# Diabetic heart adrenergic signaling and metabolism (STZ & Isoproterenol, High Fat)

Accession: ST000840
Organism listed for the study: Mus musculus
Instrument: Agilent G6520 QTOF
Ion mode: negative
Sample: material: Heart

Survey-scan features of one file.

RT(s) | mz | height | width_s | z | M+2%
504 | 465.141 | 6.9e2 | 9 | - | -
504 | 615.442 | 5.7e2 | 21 | - | -
505 | 316.885 | 6.7e2 | 4 | - | -
506 | 312.906 | 6.2e2 | 22 | - | -
506 | 599.234 | 6.0e2 | 19 | - | -
507 | 289.064 | 1.1e3 | 26 | - | -
507 | 389.310 | 5.9e2 | 15 | - | -
507 | 235.003 | 5.7e2 | 11 | - | -
508 | 228.160 | 8.1e2 | 5 | - | -
508 | 234.997 | 5.9e2 | 21 | - | -
508 | 617.443 | 5.6e2 | 16 | - | -
510 | 465.130 | 8.6e2 | 9 | - | -
510 | 345.090 | 6.8e2 | 17 | - | -
511 | 406.159 | 1.0e3 | 74 | - | -
511 | 256.237 | 7.0e2 | 44 | - | -
511 | 380.978 | 6.8e2 | 42 | - | -
512 | 316.879 | 7.3e2 | 4 | - | -
512 | 230.917 | 7.2e2 | 49 | - | -
513 | 275.107 | 1.2e3 | 109 | - | -
513 | 249.038 | 8.9e2 | 14 | - | -
514 | 162.840 | 1.0e3 | 27 | - | -
514 | 281.248 | 7.8e2 | 28 | - | -
514 | 180.929 | 6.7e2 | 8 | - | -
515 | 637.204 | 7.1e2 | 39 | - | -
517 | 316.883 | 5.7e2 | 8 | - | -
518 | 367.245 | 7.7e2 | 9 | - | -
518 | 723.501 | 7.5e2 | 23 | 1 | -
519 | 120.036 | 7.8e2 | 14 | - | -
520 | 227.200 | 8.6e2 | 10 | - | -
521 | 138.940 | 6.8e2 | 14 | - | -
521 | 173.958 | 6.6e2 | 12 | - | -
523 | 286.911 | 7.0e2 | 14 | - | -
524 | 176.898 | 9.0e2 | 13 | - | -
524 | 200.889 | 5.7e2 | 24 | - | -
525 | 284.267 | 6.7e2 | 24 | - | -
525 | 230.986 | 6.7e2 | 31 | - | -
526 | 330.983 | 6.7e2 | 9 | - | -
527 | 345.088 | 7.2e2 | 10 | - | -
528 | 198.956 | 8.1e2 | 13 | - | -
528 | 265.028 | 6.4e2 | 32 | - | -
528 | 444.136 | 6.4e2 | 22 | - | -
529 | 573.496 | 9.3e2 | 57 | - | -
529 | 134.974 | 8.1e2 | 8 | - | -
529 | 196.905 | 6.3e2 | 42 | - | -
530 | 325.028 | 9.8e2 | 10 | - | -
530 | 200.891 | 8.1e2 | 22 | - | -
530 | 691.974 | 6.7e2 | 36 | - | -
532 | 599.239 | 6.2e2 | 34 | - | -
533 | 176.983 | 1.2e3 | 42 | - | -
533 | 180.926 | 1.0e3 | 15 | - | -
533 | 345.095 | 8.0e2 | 13 | - | -
534 | 286.904 | 8.4e2 | 38 | - | -
534 | 572.500 | 8.2e2 | 50 | - | -
535 | 160.842 | 7.9e2 | 31 | - | -
535 | 465.149 | 6.4e2 | 19 | - | -
535 | 280.982 | 6.0e2 | 5 | - | -
535 | 286.911 | 5.8e2 | 7 | - | -
536 | 723.493 | 6.6e2 | 14 | 1 | -
536 | 828.990 | 6.4e2 | 142 | - | -
536 | 699.492 | 6.4e2 | 50 | - | -
537 | 208.073 | 1.1e3 | 21 | - | -
537 | 249.039 | 8.2e2 | 14 | - | -
537 | 329.090 | 5.7e2 | 12 | - | -
538 | 176.898 | 8.4e2 | 6 | - | -
538 | 367.244 | 7.3e2 | 17 | - | -
538 | 599.231 | 6.2e2 | 10 | - | -
539 | 256.855 | 7.9e2 | 8 | - | -
540 | 230.988 | 6.3e2 | 18 | - | -
541 | 157.123 | 6.1e2 | 22 | - | -
542 | 275.107 | 9.0e2 | 19 | - | -
542 | 235.001 | 7.6e2 | 56 | - | -
542 | 98.954 | 6.0e2 | 13 | - | -
542 | 214.144 | 5.7e2 | 8 | - | -
543 | 238.884 | 8.4e2 | 6 | - | -
543 | 193.058 | 6.2e2 | 14 | - | -
543 | 214.147 | 5.9e2 | 11 | - | -
544 | 603.961 | 5.7e2 | 93 | - | -
545 | 150.887 | 8.6e2 | 5 | - | -
546 | 285.103 | 1.0e3 | 11 | - | -
546 | 249.039 | 9.0e2 | 17 | - | -
547 | 345.091 | 7.7e2 | 15 | - | -
548 | 637.210 | 9.0e2 | 51 | - | -
548 | 304.857 | 8.7e2 | 39 | - | -
548 | 171.139 | 5.6e2 | 45 | - | -
549 | 367.245 | 6.8e2 | 10 | - | -
550 | 280.984 | 8.7e2 | 20 | - | -
552 | 176.981 | 1.1e3 | 5 | - | -
552 | 177.041 | 8.4e2 | 51 | - | -
552 | 938.987 | 6.4e2 | 15 | - | -
552 | 180.993 | 6.1e2 | 19 | - | -
554 | 146.027 | 9.5e2 | 9 | - | -
554 | 275.105 | 8.4e2 | 11 | - | -
554 | 152.884 | 6.6e2 | 36 | - | -
554 | 176.899 | 6.3e2 | 12 | - | -
556 | 208.071 | 8.9e2 | 42 | - | -
556 | 444.138 | 8.0e2 | 19 | - | -
557 | 345.095 | 6.7e2 | 9 | - | -
557 | 288.902 | 5.9e2 | 18 | - | -
558 | 240.882 | 1.1e3 | 28 | - | -
558 | 164.980 | 7.3e2 | 53 | - | -
558 | 193.054 | 7.2e2 | 15 | - | -
558 | 230.986 | 6.2e2 | 28 | - | -
558 | 380.979 | 6.0e2 | 11 | - | -
559 | 248.897 | 5.9e2 | 6 | - | -
560 | 1017.962 | 1.1e3 | 290 | 1 | -
561 | 271.100 | 1.1e3 | 35 | - | -
561 | 138.942 | 7.9e2 | 31 | - | -
562 | 274.054 | 9.4e2 | 55 | - | -
562 | 330.980 | 6.6e2 | 20 | - | -
563 | 691.980 | 5.7e2 | 9 | - | -
565 | 599.232 | 7.1e2 | 25 | - | -
566 | 152.940 | 7.9e2 | 9 | - | -
567 | 146.028 | 7.6e2 | 20 | - | -
568 | 98.953 | 8.5e2 | 15 | - | -
568 | 249.037 | 7.9e2 | 9 | - | -
569 | 176.900 | 8.3e2 | 6 | - | -
569 | 116.072 | 6.5e2 | 39 | - | -
569 | 195.907 | 6.1e2 | 17 | - | -
570 | 174.060 | 8.2e2 | 97 | - | -
571 | 177.038 | 7.2e2 | 7 | - | -
572 | 938.995 | 9.6e2 | 117 | - | -
572 | 345.088 | 8.9e2 | 28 | - | -
572 | 182.924 | 7.6e2 | 47 | - | -
572 | 140.935 | 5.9e2 | 45 | - | -
573 | 111.001 | 6.7e2 | 48 | - | -
573 | 157.125 | 6.3e2 | 17 | - | -
573 | 263.003 | 5.8e2 | 6 | - | -
574 | 286.898 | 9.6e2 | 21 | - | -
575 | 691.979 | 6.9e2 | 19 | - | -
575 | 306.856 | 6.4e2 | 49 | - | -
576 | 289.062 | 1.0e3 | 34 | - | -
576 | 120.039 | 7.9e2 | 85 | - | -
579 | 959.981 | 1.1e3 | 9 | - | -
579 | 294.905 | 6.9e2 | 15 | - | -
579 | 265.026 | 6.6e2 | 31 | - | -
580 | 249.036 | 1.0e3 | 8 | - | -
580 | 177.043 | 7.2e2 | 11 | - | -
581 | 274.056 | 8.8e2 | 7 | - | -
581 | 134.972 | 7.9e2 | 58 | - | -
582 | 285.099 | 1.1e3 | 38 | - | -
582 | 177.041 | 7.9e2 | 16 | - | -
583 | 198.956 | 9.4e2 | 9 | - | -
583 | 352.863 | 7.3e2 | 23 | - | -
584 | 1009.996 | 7.3e2 | 9 | - | -
584 | 162.960 | 6.8e2 | 39 | - | -
585 | 271.099 | 1.0e3 | 11 | - | -
585 | 327.030 | 6.8e2 | 15 | - | -
585 | 130.994 | 6.4e2 | 32 | - | -
585 | 174.956 | 6.2e2 | 23 | - | -
585 | 281.249 | 5.9e2 | 65 | - | -
586 | 304.858 | 9.2e2 | 29 | - | -
587 | 345.094 | 1.0e3 | 15 | - | -
587 | 248.896 | 7.7e2 | 27 | - | -
588 | 211.078 | 1.0e3 | 8 | - | -
589 | 238.886 | 1.2e3 | 53 | - | -
589 | 228.931 | 9.2e2 | 52 | - | -
589 | 613.899 | 5.6e2 | 48 | - | -
590 | 421.227 | 1.1e3 | 19 | - | -
590 | 152.939 | 7.4e2 | 58 | - | -
590 | 240.881 | 7.2e2 | 20 | - | -
590 | 265.032 | 5.7e2 | 21 | - | -
591 | 286.903 | 9.0e2 | 9 | - | -
591 | 156.954 | 6.7e2 | 6 | - | -
591 | 828.989 | 6.4e2 | 46 | - | -
591 | 330.980 | 6.2e2 | 12 | - | -
594 | 195.909 | 6.8e2 | 10 | - | -
594 | 227.202 | 6.5e2 | 78 | - | -
596 | 465.148 | 5.7e2 | 7 | - | -
597 | 248.973 | 1.2e3 | 53 | - | -
597 | 367.243 | 1.0e3 | 37 | - | -
597 | 271.101 | 8.6e2 | 57 | - | -
597 | 196.902 | 8.0e2 | 18 | - | -
597 | 120.037 | 7.6e2 | 21 | - | -
597 | 519.112 | 5.6e2 | 51 | - | -
598 | 232.998 | 9.7e2 | 8 | - | -
598 | 135.895 | 9.3e2 | 34 | - | -
599 | 329.095 | 6.2e2 | 22 | - | -
600 | 270.798 | 5.9e2 | 12 | - | -
600 | 214.910 | 5.6e2 | 12 | - | -
601 | 162.839 | 1.1e3 | 38 | - | -
601 | 210.932 | 1.1e3 | 17 | - | -
601 | 636.211 | 9.9e2 | 117 | - | -
601 | 312.906 | 8.2e2 | 10 | - | -
601 | 132.868 | 6.0e2 | 30 | - | -
602 | 233.924 | 7.0e2 | 14 | - | -
602 | 312.909 | 6.6e2 | 9 | - | -
602 | 132.911 | 5.8e2 | 11 | - | -
603 | 152.884 | 1.1e3 | 17 | - | -
603 | 268.802 | 6.9e2 | 15 | - | -
604 | 234.920 | 7.7e2 | 13 | - | -
604 | 285.102 | 7.3e2 | 11 | - | -
604 | 406.159 | 6.6e2 | 58 | - | -
604 | 272.883 | 6.1e2 | 7 | - | -
604 | 250.834 | 5.8e2 | 7 | - | -
604 | 240.884 | 5.8e2 | 6 | - | -
606 | 208.072 | 1.0e3 | 25 | - | -
606 | 199.806 | 1.0e3 | 33 | - | -
606 | 280.986 | 5.9e2 | 27 | - | -
606 | 465.132 | 5.7e2 | 10 | - | -
606 | 230.918 | 5.6e2 | 42 | - | -
